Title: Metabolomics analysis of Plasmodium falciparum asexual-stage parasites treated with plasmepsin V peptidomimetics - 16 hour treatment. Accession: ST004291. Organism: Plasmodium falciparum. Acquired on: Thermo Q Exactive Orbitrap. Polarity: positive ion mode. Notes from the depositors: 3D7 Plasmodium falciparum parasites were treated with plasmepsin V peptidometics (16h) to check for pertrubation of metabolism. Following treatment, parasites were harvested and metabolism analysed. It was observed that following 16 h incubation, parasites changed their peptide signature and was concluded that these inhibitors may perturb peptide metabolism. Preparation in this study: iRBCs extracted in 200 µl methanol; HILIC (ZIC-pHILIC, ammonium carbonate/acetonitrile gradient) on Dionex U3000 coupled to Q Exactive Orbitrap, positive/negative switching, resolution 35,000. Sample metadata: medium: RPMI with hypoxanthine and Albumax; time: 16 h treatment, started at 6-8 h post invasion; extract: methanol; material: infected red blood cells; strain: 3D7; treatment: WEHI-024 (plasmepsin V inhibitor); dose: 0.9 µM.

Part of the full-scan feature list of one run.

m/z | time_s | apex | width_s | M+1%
627.496 | 251 | 6.8e5 | 6 | -
658.714 | 251 | 6.7e5 | 6 | -
739.350 | 251 | 5.6e5 | 5 | -
640.586 | 251 | 4.9e5 | 9 | -
729.902 | 251 | 4.4e5 | 8 | -
656.596 | 251 | 4.3e5 | 6 | -
664.603 | 251 | 4.0e5 | 9 | -
725.556 | 252 | 9.2e5 | 41 | -
649.509 | 252 | 5.6e5 | 11 | -
620.392 | 252 | 5.5e5 | 15 | -
698.137 | 252 | 5.3e5 | 10 | -
693.735 | 252 | 4.7e5 | 10 | -
666.198 | 252 | 4.4e5 | 17 | -
749.247 | 252 | 4.2e5 | 5 | -
816.702 | 253 | 1.3e6 | 136 | -
705.583 | 253 | 9.2e5 | 40 | -
667.420 | 253 | 7.7e5 | 17 | -
654.012 | 253 | 7.7e5 | 6 | -
680.428 | 253 | 7.2e5 | 16 | -
676.546 | 253 | 6.0e5 | 18 | -
690.557 | 253 | 4.9e5 | 18 | -
667.619 | 253 | 4.8e5 | 18 | -
680.762 | 253 | 4.3e5 | 14 | -
86.952 | 253 | 4.0e5 | 7 | -
675.676 | 254 | 1.8e6 | 28 | 45
768.540 | 254 | 9.2e5 | 9 | -
685.028 | 254 | 7.5e5 | 9 | -
383.399 | 254 | 6.4e5 | 36 | -
640.803 | 254 | 4.5e5 | 10 | -
340.347 | 255 | 6.7e5 | 58 | -
338.341 | 256 | 2.0e7 | 65 | -
801.682 | 256 | 4.2e5 | 14 | -
360.323 | 256 | 1.9e6 | 63 | -
398.373 | 256 | 8.6e5 | 37 | 28
726.556 | 256 | 5.8e5 | 36 | -
653.813 | 256 | 4.1e5 | 4 | -
428.373 | 257 | 7.1e6 | 20 | 33
552.402 | 257 | 8.5e5 | 19 | 33
695.548 | 257 | 5.9e5 | 6 | -
229.141 | 257 | 5.7e5 | 13 | -
450.357 | 257 | 5.1e5 | 18 | 36
667.718 | 257 | 4.7e5 | 15 | -
207.159 | 258 | 4.4e6 | 15 | -
224.185 | 258 | 2.6e6 | 15 | 11
427.360 | 258 | 2.5e6 | 18 | -
310.310 | 258 | 1.1e6 | 44 | -
448.341 | 259 | 4.9e5 | 19 | -
361.326 | 260 | 4.4e5 | 56 | -
426.357 | 261 | 8.9e6 | 18 | -
208.162 | 261 | 5.6e5 | 15 | -
356.371 | 261 | 4.3e5 | 29 | -
400.341 | 262 | 9.3e6 | 18 | -
524.370 | 262 | 6.6e6 | 18 | 27
522.355 | 262 | 2.7e6 | 18 | 30
424.341 | 262 | 2.1e6 | 16 | 27
546.353 | 262 | 1.3e6 | 18 | 36
414.357 | 262 | 1.0e6 | 18 | 30
544.338 | 262 | 7.3e5 | 17 | 35
194.081 | 262 | 6.9e5 | 11 | -
254.102 | 262 | 5.9e5 | 11 | -
422.326 | 262 | 4.3e5 | 16 | 37
430.378 | 262 | 4.1e5 | 21 | -
252.180 | 263 | 4.7e5 | 12 | -
235.154 | 264 | 4.5e5 | 15 | -
401.344 | 265 | 2.5e6 | 18 | 19
480.344 | 265 | 6.2e5 | 16 | 33
510.355 | 265 | 5.9e5 | 18 | 36
520.339 | 266 | 1.1e6 | 16 | 34
496.339 | 267 | 7.0e6 | 14 | 26
518.322 | 267 | 1.7e6 | 14 | 29
466.328 | 267 | 7.1e5 | 12 | 30
398.326 | 267 | 5.7e5 | 12 | -
372.310 | 268 | 4.6e5 | 13 | -
482.359 | 268 | 4.1e5 | 15 | 30
742.527 | 268 | 4.2e5 | 38 | -
386.325 | 268 | 4.2e5 | 14 | 37
315.133 | 269 | 7.7e5 | 9 | 19
333.144 | 269 | 4.8e5 | 9 | -
746.567 | 270 | 5.2e5 | 9 | -
835.665 | 272 | 8.4e5 | 28 | 41
837.681 | 272 | 4.5e5 | 25 | -
679.509 | 277 | 6.7e6 | 6 | 41
172.133 | 277 | 2.7e6 | 6 | 12
701.492 | 277 | 2.3e6 | 6 | 38
242.102 | 277 | 2.3e6 | 5 | 10
696.536 | 277 | 9.9e5 | 6 | 41
256.117 | 277 | 4.7e5 | 6 | -
166.086 | 277 | 4.5e5 | 36 | -
362.241 | 277 | 4.4e5 | 6 | 65
453.343 | 278 | 4.0e7 | 5 | 27
340.259 | 278 | 2.7e7 | 6 | 42
475.325 | 278 | 9.6e6 | 5 | 26
470.369 | 278 | 7.9e6 | 5 | 26
351.250 | 278 | 5.6e6 | 6 | 33
413.287 | 278 | 6.5e5 | 4 | 45
276.727 | 278 | 4.5e5 | 10 | -
453.844 | 278 | 4.4e5 | 11 | -
272.112 | 278 | 4.3e5 | 5 | -
344.227 | 278 | 4.3e5 | 5 | -
373.232 | 279 | 3.1e6 | 5 | 23
361.138 | 279 | 2.5e6 | 4 | 21
217.106 | 279 | 1.2e6 | 6 | -
252.144 | 279 | 1.2e6 | 4 | -
257.099 | 279 | 1.2e6 | 3 | -
393.165 | 279 | 1.1e6 | 3 | -
258.096 | 279 | 9.2e5 | 5 | -
599.401 | 279 | 7.0e5 | 4 | -
235.117 | 279 | 6.7e5 | 5 | -
244.118 | 279 | 6.0e5 | 5 | -
375.154 | 279 | 5.6e5 | 6 | -
239.149 | 279 | 4.9e5 | 4 | -
256.175 | 279 | 4.7e5 | 3 | -
227.175 | 280 | 1.8e7 | 13 | 12
462.348 | 280 | 1.1e6 | 5 | 63
249.157 | 280 | 7.9e5 | 13 | 19
476.250 | 280 | 6.8e5 | 4 | -
198.076 | 280 | 5.2e5 | 13 | -
195.123 | 281 | 1.2e6 | 27 | -
234.077 | 281 | 1.1e6 | 37 | 13
212.095 | 282 | 5.1e6 | 62 | 8
349.264 | 282 | 1.6e6 | 11 | 42
610.864 | 286 | 4.4e5 | 175 | -
369.351 | 290 | 5.8e5 | 4 | 29
212.936 | 291 | 5.0e5 | 126 | -
274.910 | 292 | 2.0e6 | 161 | -
340.881 | 293 | 1.5e6 | 129 | -
296.918 | 293 | 1.5e6 | 161 | -
380.900 | 293 | 1.0e6 | 161 | -
526.883 | 293 | 1.1e6 | 171 | -
716.828 | 294 | 4.4e5 | 177 | -
424.863 | 294 | 4.0e5 | 171 | -
234.917 | 295 | 3.3e6 | 171 | -
318.899 | 295 | 1.5e6 | 168 | -
402.882 | 296 | 6.8e5 | 162 | -
171.113 | 296 | 4.1e5 | 66 | -
464.882 | 299 | 5.6e5 | 168 | 11
446.845 | 304 | 6.5e5 | 177 | -
380.874 | 305 | 8.6e5 | 137 | -
252.928 | 305 | 6.8e5 | 166 | -
632.846 | 309 | 5.4e5 | 176 | -
151.096 | 311 | 4.6e5 | 90 | -
548.865 | 312 | 6.1e5 | 176 | -
694.846 | 312 | 4.2e5 | 177 | -
128.953 | 315 | 9.7e6 | 174 | -
168.946 | 315 | 3.5e6 | 171 | -
486.865 | 322 | 4.1e5 | 175 | -
358.918 | 332 | 5.4e5 | 165 | -
174.149 | 354 | 1.1e6 | 16 | 11
227.175 | 418 | 8.1e5 | 9 | 14
149.023 | 452 | 6.2e5 | 9 | 8
195.065 | 453 | 4.5e5 | 5 | -
400.341 | 453 | 4.1e5 | 14 | -
435.333 | 455 | 4.9e5 | 4 | -
497.307 | 456 | 1.3e6 | 5 | -
785.472 | 456 | 1.1e6 | 7 | -
496.339 | 456 | 7.9e5 | 7 | -
515.317 | 456 | 7.0e5 | 4 | -
581.290 | 456 | 6.3e5 | 5 | -
524.371 | 456 | 5.6e5 | 11 | -
100.112 | 456 | 4.3e5 | 6 | -
453.343 | 457 | 2.8e8 | 5 | 27
679.509 | 457 | 1.1e8 | 4 | 41
475.325 | 457 | 9.8e7 | 5 | 26
701.492 | 457 | 8.6e7 | 4 | 42
470.369 | 457 | 6.5e7 | 5 | 28
696.536 | 457 | 1.7e7 | 4 | 40
249.157 | 457 | 7.2e6 | 4 | 12
723.474 | 457 | 1.5e6 | 4 | 52
355.062 | 457 | 1.1e6 | 3 | -
113.334 | 457 | 1.0e6 | 5 | -
151.096 | 457 | 9.3e5 | 6 | -
271.139 | 457 | 6.1e5 | 5 | -
227.175 | 457 | 6.8e7 | 5 | 13
174.149 | 457 | 3.1e7 | 4 | 10
362.240 | 457 | 3.4e6 | 5 | 50
453.844 | 457 | 2.8e6 | 5 | -
247.166 | 457 | 1.7e6 | 4 | -
464.334 | 457 | 1.7e6 | 4 | 74
332.330 | 457 | 7.8e5 | 9 | 28
399.027 | 457 | 6.7e5 | 4 | -
209.165 | 457 | 5.9e5 | 5 | -
124.087 | 457 | 5.1e5 | 7 | -
530.282 | 457 | 4.9e5 | 3 | -
227.677 | 457 | 4.6e5 | 6 | -
340.259 | 458 | 9.8e7 | 4 | 39
351.250 | 458 | 2.6e7 | 4 | 46
123.055 | 458 | 3.0e6 | 4 | -
298.096 | 458 | 1.9e6 | 5 | -
257.099 | 458 | 1.5e6 | 4 | -
246.170 | 458 | 1.2e6 | 5 | -
276.727 | 458 | 1.1e6 | 6 | -
252.143 | 458 | 8.7e5 | 3 | -
413.287 | 458 | 8.3e5 | 3 | -
615.178 | 458 | 6.9e5 | 4 | -
217.107 | 458 | 6.8e5 | 25 | -
476.251 | 458 | 6.0e5 | 4 | -
250.006 | 458 | 4.9e5 | 6 | -
235.117 | 458 | 4.8e5 | 3 | -
234.077 | 459 | 1.3e6 | 7 | -
331.253 | 459 | 7.5e5 | 4 | -
